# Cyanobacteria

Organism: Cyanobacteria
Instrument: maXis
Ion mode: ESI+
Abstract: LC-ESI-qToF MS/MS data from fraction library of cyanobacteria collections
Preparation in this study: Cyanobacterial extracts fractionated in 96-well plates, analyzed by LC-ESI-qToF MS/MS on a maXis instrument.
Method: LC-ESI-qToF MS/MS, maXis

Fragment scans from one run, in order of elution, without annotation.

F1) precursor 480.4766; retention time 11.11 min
111.041 68
156.948 52
176.933 61
226.950 71
243.938 53
256.265 68
257.277 100
268.311 56
270.316 52
278.750 56
312.320 56
315.076 56
359.847 61
381.209 52
394.209 56
409.795 57
457.358 57
458.410 61

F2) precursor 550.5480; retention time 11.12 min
141.899 9
157.180 8
158.969 10
209.111 8
256.260 11
298.354 10
307.106 8
385.155 8
441.226 12
442.214 9
475.279 8
481.267 10
497.276 100
498.282 22
508.538 15
548.463 8
548.576 21
548.850 9

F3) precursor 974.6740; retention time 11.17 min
226.954 32
294.941 10
362.927 34
408.173 10
430.302 10
430.913 49
480.535 9
492.984 11
494.567 100
495.569 44
496.576 13
566.878 12
702.857 18
838.839 31
839.485 24
840.500 14
940.869 10
969.625 10

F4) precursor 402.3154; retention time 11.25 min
105.075 14
129.992 20
132.084 16
133.084 15
136.112 18
150.090 100
151.099 17
152.115 15
255.147 14
268.296 14
299.167 23
317.904 14
334.020 18
399.323 14
400.321 19

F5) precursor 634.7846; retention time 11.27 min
51.053 10
158.966 20
226.952 100
235.135 8
294.939 10
301.209 8
362.928 87
363.930 10
428.943 9
430.916 63
431.918 19
432.921 12
566.886 13
569.313 10
625.738 8
631.431 11
631.551 10
633.121 8

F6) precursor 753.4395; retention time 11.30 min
145.053 25
226.952 22
239.238 22
267.970 23
277.178 21
285.246 21
313.280 32
349.903 24
440.947 20
497.308 100
498.316 26
621.389 23
653.325 21
709.383 98
710.389 68
711.383 81
712.380 24
750.536 23

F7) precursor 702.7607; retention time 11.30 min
158.962 32
221.125 7
226.951 65
227.962 10
247.175 9
294.937 15
362.927 21
430.912 100
498.903 34
566.889 10
648.295 8
670.516 9
698.500 10
698.538 7
698.988 26
699.484 27
699.592 8
700.680 9

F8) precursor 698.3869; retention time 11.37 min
115.110 9
141.076 12
156.983 9
158.963 9
214.119 10
226.953 100
227.950 20
231.197 10
294.940 9
362.925 14
364.942 10
430.912 41
498.904 13
641.433 10
679.848 9
696.173 11
696.490 11
698.391 10

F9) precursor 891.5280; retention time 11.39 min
155.967 22
216.924 35
225.000 22
226.951 100
341.214 23
363.931 24
386.229 23
457.864 23
473.346 30
497.308 43
753.543 55
754.548 47
756.587 22
776.531 26
823.541 27
887.657 55
888.663 75
889.665 41

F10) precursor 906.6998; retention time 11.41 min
90.976 8
158.962 11
226.950 100
265.964 11
362.924 22
430.914 11
498.898 11
566.888 12
567.892 8
634.874 14
636.940 8
702.865 20
770.844 14
771.849 9
825.938 7
839.496 27
840.496 10
904.564 14

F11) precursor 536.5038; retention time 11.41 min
128.961 69
158.963 63
218.928 68
226.955 63
265.965 59
284.203 69
284.296 100
320.270 61
324.328 61
395.227 79
492.548 73
494.518 72
504.839 97
533.536 61
533.577 68
533.829 62
534.544 92
534.874 62

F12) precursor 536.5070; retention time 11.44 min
226.952 100
256.256 53
265.964 55
267.194 56
267.216 66
270.312 47
284.290 85
284.327 59
285.307 56
332.909 46
398.978 46
417.986 46
469.330 48
492.544 99
533.332 47
534.548 52
534.563 75
534.598 57

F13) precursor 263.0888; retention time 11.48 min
129.989 6
135.053 4
148.812 4
152.115 5
218.196 5
229.848 4
239.853 5
242.870 5
250.159 5
261.132 100
261.240 5

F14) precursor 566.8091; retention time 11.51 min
158.965 25
226.951 60
228.957 8
251.122 7
284.290 10
294.939 20
295.944 10
362.925 100
363.930 8
430.914 48
430.991 8
431.914 11
461.063 6
498.904 10
522.562 6
562.824 7
564.604 20
565.121 7

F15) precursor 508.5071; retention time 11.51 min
95.087 41
158.963 66
184.892 49
223.903 63
266.281 45
282.308 42
284.291 100
287.153 54
346.805 54
369.803 52
394.852 42
404.919 43
439.150 62
439.534 53
464.513 80
505.512 48
506.438 43
506.556 51

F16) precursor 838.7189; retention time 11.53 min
158.965 23
226.950 100
251.208 9
294.941 11
301.206 8
362.922 32
430.914 18
431.921 8
499.920 8
566.890 24
567.880 8
583.252 10
584.248 9
634.880 18
672.912 8
689.254 8
702.865 22
835.576 8

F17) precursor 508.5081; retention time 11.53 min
119.008 57
167.144 61
177.002 49
184.100 44
196.210 70
226.954 52
254.286 53
255.289 52
256.296 53
322.926 49
338.953 57
371.189 97
425.141 48
439.152 76
440.159 48
444.005 46
506.295 47
506.564 100

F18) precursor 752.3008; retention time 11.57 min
185.041 9
226.952 28
311.305 9
365.052 10
494.532 9
494.563 10
498.371 8
692.325 9
694.353 9
709.378 100
710.387 44
711.381 31
712.378 36
713.395 14
748.855 10
749.505 15
750.492 9
750.574 9

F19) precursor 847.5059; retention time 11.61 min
142.936 31
158.965 40
226.950 100
367.190 37
430.913 36
438.941 34
498.901 39
502.950 34
508.126 35
578.561 33
592.805 56
668.643 32
711.149 33
779.473 33
779.569 95
828.542 34
843.594 46
844.087 66

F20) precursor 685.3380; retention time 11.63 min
158.966 21
173.149 24
214.155 23
226.952 83
242.922 21
252.871 20
268.278 24
385.223 23
431.366 27
566.883 24
583.539 19
613.558 22
615.857 21
619.515 28
682.648 30
683.431 100
683.547 31
683.593 21

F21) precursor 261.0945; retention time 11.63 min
120.054 49
127.114 60
178.985 100
180.986 50
203.023 64
258.273 60
259.015 100
259.116 89
259.185 53
259.210 65
259.282 67

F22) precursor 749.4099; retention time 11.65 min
103.038 9
226.953 14
229.234 9
270.316 9
466.497 10
494.555 11
495.290 23
495.567 9
496.288 16
523.605 11
709.377 100
710.384 51
711.377 33
712.378 23
745.632 9
746.847 71
747.545 9
747.851 50

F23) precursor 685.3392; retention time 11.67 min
226.950 97
232.135 65
387.320 78
398.871 65
419.351 93
496.252 98
497.277 81
634.872 72
664.446 89
671.843 71
681.547 83
682.450 73
682.637 74
683.441 100
683.585 79

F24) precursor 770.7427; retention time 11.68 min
129.923 7
129.989 6
158.964 23
223.099 7
226.951 100
362.926 27
420.293 7
430.911 32
453.776 7
471.395 7
498.901 46
513.447 8
566.888 42
634.883 18
635.181 7
702.858 22
703.498 7
764.855 7

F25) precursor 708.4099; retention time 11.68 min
226.955 16
300.861 8
383.138 12
400.916 8
404.922 9
433.439 8
439.198 37
439.442 8
495.266 100
496.264 34
551.330 62
552.329 25
607.390 37
608.400 14
663.453 66
664.455 45
705.474 13
705.801 14

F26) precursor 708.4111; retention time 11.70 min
363.165 4
383.144 5
439.198 23
440.205 8
447.895 5
495.265 100
496.268 32
497.269 9
551.325 52
552.328 20
607.389 15
608.390 17
663.451 55
664.457 29
665.456 5
704.949 4
705.487 6
705.810 5

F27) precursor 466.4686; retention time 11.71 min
158.963 64
226.954 100
242.250 56
243.250 42
243.947 65
283.828 60
298.907 49
310.286 53
398.211 54
419.196 42
446.158 44
463.290 51
464.083 44
464.303 56
464.503 47
464.885 42

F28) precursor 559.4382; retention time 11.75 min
210.119 38
217.111 40
218.923 46
226.951 60
259.894 40
330.842 38
345.731 39
357.156 46
363.926 35
391.034 37
425.202 33
430.914 34
483.840 39
485.891 38
515.329 42
529.326 37
555.836 50
557.334 100

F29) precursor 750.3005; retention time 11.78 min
158.961 7
226.951 28
398.057 7
401.192 7
632.417 8
663.431 7
685.436 100
686.441 46
686.654 11
693.528 7
709.379 95
710.382 29
711.378 45
712.329 7
712.385 13
714.786 7
746.846 10
747.848 18

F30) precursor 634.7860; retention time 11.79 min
158.963 32
226.951 94
272.194 6
294.940 6
327.306 6
362.926 100
363.929 11
430.913 52
432.910 7
492.249 5
498.901 18
499.901 10
566.896 8
569.302 8
596.508 7
599.876 6
620.474 6
632.439 10

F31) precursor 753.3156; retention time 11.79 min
94.069 13
226.951 39
240.244 11
362.923 14
411.116 11
430.903 10
528.328 10
682.915 10
685.436 100
686.439 31
687.448 21
693.343 17
709.379 61
710.386 32
711.379 60
712.387 58
713.387 10
748.828 10

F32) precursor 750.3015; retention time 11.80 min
158.962 16
162.201 9
226.950 11
294.948 9
551.325 9
591.886 8
678.446 8
685.433 100
686.444 54
693.351 13
709.377 94
710.114 8
710.381 35
711.378 51
712.395 23
746.595 8
746.850 32
747.847 26

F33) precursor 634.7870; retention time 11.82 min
158.964 56
226.951 93
256.263 9
294.935 14
362.927 100
368.332 9
430.911 60
431.919 13
432.918 13
482.524 12
483.533 11
489.428 9
498.892 29
499.906 11
534.581 9
569.324 12
632.431 15
632.963 9

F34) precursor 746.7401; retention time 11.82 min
200.953 12
226.951 18
342.991 9
402.165 8
430.915 16
472.898 9
494.579 7
505.274 8
542.926 8
579.286 7
610.916 7
627.423 7
709.380 100
710.382 7
710.440 7
711.367 12
725.523 10
744.853 7

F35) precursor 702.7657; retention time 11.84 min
158.964 34
226.952 100
228.950 7
362.929 30
423.886 7
430.913 77
431.922 14
498.899 12
566.887 15
634.878 7
635.432 7
669.458 9
670.482 8
681.600 7
698.490 7
698.990 18
699.496 14
699.622 7

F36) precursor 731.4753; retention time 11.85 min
137.070 7
158.962 18
226.952 27
362.931 15
498.885 16
685.421 12
685.461 11
686.435 100
686.522 8
687.441 58
688.447 11
698.492 11
727.500 44
727.915 10
728.010 55
728.509 32
728.640 9
729.004 20

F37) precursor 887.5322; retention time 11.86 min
158.962 22
225.140 22
226.950 100
228.953 21
294.937 21
309.127 26
362.926 26
430.918 39
523.603 23
524.828 32
613.338 22
634.884 29
684.445 20
750.969 23
755.550 23
775.526 31
856.631 21
875.239 27

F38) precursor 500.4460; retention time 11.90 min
158.963 19
160.969 6
191.070 5
219.933 5
226.951 100
227.954 6
228.952 4
265.961 5
294.940 10
298.969 4
306.896 5
313.188 4
320.853 5
362.926 24
420.292 5
430.917 4
496.578 4
497.572 6

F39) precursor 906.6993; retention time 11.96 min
158.963 15
226.951 100
227.955 12
294.941 11
362.927 31
401.933 11
430.912 38
498.897 21
566.886 30
634.873 67
702.860 45
704.871 11
770.844 23
771.843 10
838.835 12
872.631 10
903.556 10
904.564 12

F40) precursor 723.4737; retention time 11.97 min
172.977 3
216.925 3
226.953 4
362.924 4
420.887 4
445.297 3
583.252 3
681.553 3
685.288 3
685.432 100
685.524 3
685.778 3
686.435 49
687.442 11
719.816 5
720.615 3
720.813 3
721.473 3

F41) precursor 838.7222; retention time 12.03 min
90.978 6
140.891 5
147.121 5
158.965 13
226.952 100
241.894 5
294.937 12
347.094 5
362.928 13
427.232 5
430.913 15
512.839 5
566.892 23
567.883 6
634.878 23
702.864 25
703.870 6
770.854 12

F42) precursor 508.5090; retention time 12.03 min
158.971 48
198.956 43
216.928 44
226.949 64
228.021 45
230.087 53
240.232 45
256.263 45
256.275 40
257.269 49
373.155 47
426.221 44
439.151 72
464.507 100
470.342 41
505.462 39
506.516 48
506.560 100

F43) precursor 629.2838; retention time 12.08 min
158.963 26
226.951 100
262.186 29
326.882 27
357.141 26
361.191 27
362.925 33
369.280 30
373.275 26
383.384 28
430.918 26
490.860 25
493.131 45
498.899 29
595.858 27
625.625 49
625.671 39
627.561 40

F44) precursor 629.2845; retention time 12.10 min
90.980 37
184.886 33
216.934 37
226.863 46
226.950 100
292.970 37
313.297 30
335.259 30
354.889 59
362.925 86
420.815 35
430.917 36
491.922 33
516.273 30
599.398 34
626.690 31
626.956 30
627.203 37

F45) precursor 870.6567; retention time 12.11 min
158.960 14
183.013 10
206.915 10
216.922 12
220.099 11
226.950 100
239.150 10
244.939 10
312.129 10
362.923 16
430.912 22
432.913 10
566.892 15
617.459 11
698.503 12
719.862 11
773.602 11
867.560 18

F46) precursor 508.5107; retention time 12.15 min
140.142 38
226.837 41
226.948 63
242.278 83
243.936 36
253.874 35
256.260 40
257.266 43
270.271 40
284.302 54
284.346 38
459.228 39
490.019 55
492.551 36
505.266 37
505.508 51
506.480 36
506.529 100

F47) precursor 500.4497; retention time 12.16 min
90.975 4
158.963 24
161.016 5
224.077 3
226.951 100
227.955 7
228.949 5
294.937 8
295.940 4
321.852 5
362.924 23
364.927 4
430.910 9
474.412 5
481.245 4
497.567 4
497.811 5
498.501 5

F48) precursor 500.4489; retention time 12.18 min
90.984 5
158.963 22
159.965 4
184.896 4
207.092 4
226.951 100
227.955 10
228.968 5
294.938 7
320.862 5
362.927 19
363.937 5
430.804 5
430.914 7
497.316 6
497.392 4
497.572 10
498.452 7

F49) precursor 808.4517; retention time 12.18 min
100.120 10
105.072 11
110.978 10
144.989 11
146.116 100
147.121 11
158.962 15
226.951 14
228.953 11
242.984 11
265.961 14
362.926 12
498.904 15
527.385 9
589.408 10
710.156 9
739.562 26
740.564 16

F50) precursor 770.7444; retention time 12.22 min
90.981 12
129.998 10
137.165 10
158.963 35
226.953 100
251.163 9
281.166 11
294.936 17
362.924 43
430.910 56
498.903 59
499.904 12
566.891 17
567.898 12
634.877 23
702.846 16
768.636 10
768.722 17

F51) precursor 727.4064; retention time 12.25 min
226.954 4
320.863 5
359.227 3
371.116 3
554.859 3
563.092 3
592.834 3
659.408 4
664.630 3
685.433 100
685.851 3
686.437 73
687.442 12
688.430 4
689.442 3
724.594 5
725.516 4
725.715 3

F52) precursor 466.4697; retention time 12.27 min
158.961 95
226.947 76
228.023 46
242.276 60
265.960 100
297.333 49
298.304 54
330.991 46
362.916 100
392.099 54
399.208 49
407.215 60
463.268 56
463.803 90
464.283 50
464.476 58
464.511 63
464.785 47

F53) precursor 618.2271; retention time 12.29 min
297.108 8
315.057 58
316.058 9
317.054 30
318.063 11
333.068 45
334.070 18
335.067 19
336.068 9
521.223 100
522.225 47
523.223 52
524.227 8
562.244 11
577.287 76
578.288 35
579.282 58
580.284 9

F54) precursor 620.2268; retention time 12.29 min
299.025 12
315.058 79
316.063 18
317.054 36
333.068 100
334.069 25
335.067 46
521.223 85
522.225 32
523.221 54
524.232 14
562.254 12
577.286 58
578.291 37
579.287 38
580.289 23
617.560 19
618.564 16

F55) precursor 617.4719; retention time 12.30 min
191.143 7
237.109 7
301.021 9
315.057 95
316.060 29
317.057 24
333.069 90
334.073 10
335.065 32
521.225 100
522.226 32
523.222 40
562.248 12
577.286 95
578.292 29
579.282 43
580.282 10
615.575 8

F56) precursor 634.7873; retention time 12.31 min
158.966 26
215.165 6
226.953 94
282.318 9
294.937 11
362.928 99
363.926 11
364.948 9
430.915 100
431.914 14
432.932 11
498.902 19
510.565 7
566.892 13
631.487 7
631.523 6
632.394 6
632.557 7

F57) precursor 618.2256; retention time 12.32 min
226.957 10
241.035 10
299.025 21
315.059 64
316.058 21
317.055 31
318.058 11
333.068 78
335.066 40
521.224 100
522.227 31
523.222 56
524.225 12
525.221 9
577.286 69
578.291 37
579.285 59
580.286 11

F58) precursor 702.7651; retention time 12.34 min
131.121 6
158.966 45
159.966 12
226.951 100
294.940 9
362.927 41
430.914 88
431.919 10
432.942 7
486.915 6
498.905 30
499.902 6
551.357 6
566.892 27
567.905 7
634.882 6
635.430 6
699.624 7

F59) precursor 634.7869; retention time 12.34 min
105.087 9
158.964 84
159.969 21
226.952 100
286.298 9
296.323 9
320.048 8
362.928 82
363.927 9
430.915 52
432.919 11
469.938 10
496.999 9
498.902 10
498.989 13
537.584 12
569.316 14
632.889 9

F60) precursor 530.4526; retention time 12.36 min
102.071 10
155.091 10
158.966 29
200.960 10
226.951 100
277.144 8
281.233 9
292.809 8
294.948 9
307.106 9
320.988 10
360.145 11
362.925 9
446.500 10
474.477 9
526.831 9
528.330 8
528.550 35

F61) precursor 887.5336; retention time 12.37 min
158.965 76
226.951 100
275.167 37
294.210 34
329.243 35
330.240 30
334.947 32
342.892 34
362.929 33
406.924 34
432.919 38
447.918 32
465.230 32
498.910 53
566.930 41
696.425 32
775.535 97
885.715 32

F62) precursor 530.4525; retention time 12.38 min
158.964 15
163.033 8
163.919 10
200.960 8
226.951 100
228.959 8
270.274 8
298.911 9
299.267 8
327.221 8
362.923 18
395.228 9
430.908 26
463.270 9
511.830 8
527.588 8
527.817 14
528.549 31

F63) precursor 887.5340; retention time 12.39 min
97.027 29
158.964 50
226.951 100
335.151 26
362.928 48
404.787 26
407.028 24
430.913 35
566.882 28
583.873 27
590.242 29
634.877 26
645.535 30
702.845 27
728.045 25
751.512 28
775.529 32
885.676 34

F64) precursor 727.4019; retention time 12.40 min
158.963 9
189.134 8
226.950 10
243.941 8
275.170 8
308.894 7
549.498 10
592.819 9
612.905 9
680.822 8
685.434 100
686.438 79
686.610 8
687.437 23
688.445 14
708.622 12
725.510 17
725.832 8

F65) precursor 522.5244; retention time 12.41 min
203.100 13
237.164 14
268.303 19
270.280 15
270.316 39
318.880 14
360.276 14
385.179 15
388.854 21
456.867 14
469.767 15
479.042 17
501.332 17
515.848 14
519.338 25
519.570 14
520.350 15
520.577 100

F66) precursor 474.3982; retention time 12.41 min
133.977 32
149.021 39
158.966 35
184.886 39
200.957 82
203.012 34
208.199 39
226.953 38
260.131 31
336.974 37
362.925 36
384.846 32
405.163 32
430.914 30
471.222 32
471.343 31
472.419 43
472.485 100

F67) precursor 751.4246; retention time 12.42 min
158.966 9
226.952 32
243.941 9
305.284 9
314.143 9
495.292 9
618.547 10
654.325 9
693.347 9
707.896 9
709.378 100
710.384 54
711.380 48
712.390 41
713.392 14
747.843 30
748.844 21
749.495 12

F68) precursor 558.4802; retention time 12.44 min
122.099 57
135.055 49
150.931 53
158.978 43
216.922 67
226.946 77
271.288 55
291.186 47
330.876 48
362.921 61
363.918 50
415.732 54
420.884 100
515.233 48
521.767 45
524.866 45
539.005 46
556.537 56

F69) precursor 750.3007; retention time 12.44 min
135.004 6
158.965 8
226.950 16
362.926 6
421.264 7
430.914 8
608.252 6
693.355 11
695.340 10
704.558 6
709.378 100
710.381 42
711.377 51
711.497 9
712.382 27
713.375 11
746.848 19
747.844 12

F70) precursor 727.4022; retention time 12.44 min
219.134 8
226.949 21
227.988 11
232.957 7
252.277 9
320.860 10
361.001 8
362.924 10
371.155 7
430.919 10
475.333 7
556.852 8
587.391 8
683.762 8
685.434 100
686.437 38
687.444 12
725.517 11

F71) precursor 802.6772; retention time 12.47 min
158.967 10
214.153 10
226.951 100
263.125 11
277.184 10
333.223 12
339.254 15
362.925 32
430.913 28
498.911 33
523.306 10
566.889 19
567.911 10
634.321 10
634.874 12
651.871 10
770.845 11
799.740 13

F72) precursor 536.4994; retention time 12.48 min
129.989 25
145.035 30
226.951 56
239.237 25
282.285 26
282.315 25
284.293 100
324.326 27
345.154 27
362.925 38
478.537 27
493.571 26
494.540 32
503.322 29
533.489 32
533.534 31
534.457 30
534.563 42

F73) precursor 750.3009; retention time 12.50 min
226.945 2
362.920 2
693.343 6
694.347 2
695.340 3
709.377 100
710.381 61
711.379 51
712.380 23
713.382 3
746.843 5
747.844 5

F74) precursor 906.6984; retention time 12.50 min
158.963 7
226.951 100
227.952 12
255.225 8
289.000 6
362.926 28
430.911 16
498.898 13
566.881 12
634.871 17
635.880 10
702.864 15
704.863 7
770.844 16
771.856 10
838.826 6
839.493 12
903.574 8

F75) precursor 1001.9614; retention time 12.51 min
109.095 5
158.966 8
226.951 17
362.923 10
388.868 6
396.672 6
425.172 5
430.910 11
466.529 6
494.565 100
495.567 32
496.567 12
498.906 6
524.837 8
702.844 9
867.815 6
908.309 6
997.888 5
